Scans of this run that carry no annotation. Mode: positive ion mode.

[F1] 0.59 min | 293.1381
+++ over 50%: 90.976
++ 15 to 50%: 164.920 224.927 233.098
+ up to 15%: 68.962 79.075 100.941 156.939 156.949 156.988 161.097 183.776 205.085 219.101 219.139 229.123 233.117 247.096 247.132 275.092 275.129 277.940

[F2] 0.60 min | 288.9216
+++ over 50%: 90.976 164.920
++ 15 to 50%: 80.947 166.915 173.096 186.911 189.090 204.921 215.105 219.101 220.934 228.974 229.085 229.121 243.100 243.137 246.897 247.095 247.131 248.894 271.130 271.170

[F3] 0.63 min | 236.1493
+++ over 50%: 236.146
+ up to 15%: 192.057 220.052 224.061

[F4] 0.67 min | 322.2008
+++ over 50%: 322.200
++ 15 to 50%: 322.165
+ up to 15%: 321.145 321.183 321.222 322.072 322.128 322.236

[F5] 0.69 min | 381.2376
+++ over 50%: 381.239
++ 15 to 50%: 246.184
+ up to 15%: 95.085 105.069 109.100 118.049 119.048 119.085 145.100 187.147 201.163 211.147 229.158 362.197 363.154 363.225

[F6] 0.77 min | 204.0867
+++ over 50%: 126.054
++ 15 to 50%: 84.044 138.054 144.065
+ up to 15%: 59.039 59.918 61.080 85.028 94.026 97.896 127.859 148.075 150.007 162.054 162.075 162.089 168.064 176.068 176.106 186.075 196.920 201.110

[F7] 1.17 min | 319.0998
+++ over 50%: 319.099
+ up to 15%: 151.075 175.075 189.127 245.117 255.101 259.098 273.081 273.125 273.148 275.101 275.140 291.099 291.132 301.081 301.117 301.150 302.103

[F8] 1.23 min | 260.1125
+++ over 50%: 260.109
++ 15 to 50%: 214.107
+ up to 15%: 124.075 125.887 136.076 150.055 152.070 154.086 160.096 168.065 180.065 182.081 184.097 186.076 196.097 200.092 210.075 212.091 224.091 232.099 242.101 245.090

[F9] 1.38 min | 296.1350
+++ over 50%: 250.105 278.098
++ 15 to 50%: 192.100 232.096 234.075 234.111 236.091 236.129 238.107 250.070 250.143 251.104 260.091 264.124 278.064 278.141 278.175
+ up to 15%: 150.810 208.096 232.060 254.102 279.135

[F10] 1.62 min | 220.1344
+++ over 50%: 220.132
+ up to 15%: 55.033 174.091 192.063 192.100 202.050 202.085 202.122

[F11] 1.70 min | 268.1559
+++ over 50%: 268.153
+ up to 15%: 194.081 204.065 204.101 222.073 222.111 232.060 232.094 236.037 236.055 236.092 250.070 250.106 250.140 250.180

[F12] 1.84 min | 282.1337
+++ over 50%: 282.134
++ 15 to 50%: 236.128
+ up to 15%: 74.023 149.096 151.075 160.076 172.060 178.086 191.106 194.117 209.116 218.080 218.116 222.112 224.091 236.095 240.122 246.112 246.148 254.101 264.084 264.122

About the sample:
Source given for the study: environmental samples
Instrument: LTQ Orbitrap Elite
Setting: coastal pier, diel sampling
Method: positive mode DDA LC-MS/MS, LTQ Orbitrap Elite
Extract: PPL solid-phase extraction
Material: seawater dissolved organic matter
Project: Scripps Diel Pier Study 2022 DOM Positive Mode
Repository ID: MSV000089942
